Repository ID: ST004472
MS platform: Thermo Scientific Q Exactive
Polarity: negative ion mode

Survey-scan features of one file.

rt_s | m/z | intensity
916 | 197.993 | 5.8e4
916 | 101.010 | 5.4e4
916 | 141.053 | 5.3e4
916 | 569.932 | 5.2e4
916 | 244.993 | 4.9e4
916 | 129.976 | 4.7e4
916 | 140.910 | 4.6e4
917 | 224.165 | 3.8e5
917 | 141.042 | 2.3e5
917 | 242.994 | 1.2e5
917 | 74.023 | 6.3e4
917 | 123.025 | 4.9e4
917 | 103.022 | 4.1e4
917 | 347.990 | 4.1e4
917 | 147.946 | 4.0e5
917 | 299.006 | 3.0e5
917 | 260.998 | 2.0e5
917 | 149.944 | 1.7e5
917 | 140.992 | 1.6e5
917 | 103.956 | 1.2e5
917 | 173.957 | 6.4e4
917 | 338.998 | 5.4e4
917 | 344.958 | 5.1e4
917 | 320.047 | 5.0e4
917 | 142.966 | 4.6e4
917 | 556.943 | 4.2e4
917 | 166.993 | 4.0e4
918 | 434.948 | 2.1e5
918 | 232.979 | 1.4e5
918 | 135.045 | 1.1e5
918 | 330.988 | 5.2e4
918 | 256.236 | 4.6e4
918 | 196.072 | 4.5e4
918 | 130.060 | 4.5e4
918 | 257.015 | 4.2e4
918 | 540.912 | 4.2e4
918 | 138.987 | 4.1e4
918 | 256.961 | 4.0e4
918 | 71.013 | 3.9e4
918 | 93.034 | 3.8e4
918 | 278.000 | 1.4e5
918 | 313.930 | 1.2e5
918 | 355.977 | 5.6e4
918 | 474.940 | 5.2e4
918 | 162.939 | 4.5e4
918 | 314.930 | 4.3e4
918 | 140.910 | 4.3e4
919 | 235.953 | 1.7e5
919 | 232.924 | 5.0e4
919 | 147.962 | 5.0e4
919 | 365.031 | 4.9e4
919 | 263.147 | 4.7e4
919 | 264.007 | 4.3e4
919 | 248.996 | 3.9e4
919 | 248.071 | 3.8e4
919 | 73.029 | 4.1e5
919 | 101.981 | 3.1e5
919 | 117.928 | 1.6e5
919 | 142.073 | 1.5e5
919 | 76.970 | 1.5e5
919 | 76.012 | 4.2e4
920 | 98.975 | 1.1e5
920 | 126.859 | 6.9e4
920 | 137.024 | 6.9e4
920 | 148.906 | 6.5e4
920 | 196.025 | 4.3e4
920 | 182.988 | 3.9e4
920 | 114.897 | 3.9e4
921 | 258.986 | 1.7e5
921 | 132.923 | 9.6e4
921 | 148.969 | 9.0e4
921 | 293.999 | 8.8e4
921 | 142.012 | 5.8e4
921 | 262.955 | 5.5e4
921 | 254.961 | 5.1e4
921 | 96.009 | 4.5e4
921 | 236.952 | 2.7e5
921 | 352.945 | 1.9e5
921 | 115.920 | 9.5e4
921 | 256.995 | 8.5e4
921 | 176.044 | 4.6e4
921 | 135.050 | 4.5e4
922 | 222.914 | 1.9e5
922 | 270.942 | 1.9e5
922 | 99.926 | 1.5e5
922 | 160.935 | 1.0e5
922 | 135.971 | 9.5e4
922 | 159.939 | 8.6e4
922 | 171.957 | 7.5e4
922 | 74.024 | 6.4e4
922 | 147.022 | 5.4e4
922 | 375.178 | 5.1e4
922 | 117.928 | 2.5e5
922 | 96.976 | 1.3e5
922 | 183.004 | 4.0e4
923 | 141.966 | 1.2e5
923 | 158.989 | 9.6e4
923 | 195.905 | 9.4e4
923 | 188.939 | 7.8e4
923 | 157.994 | 5.8e4
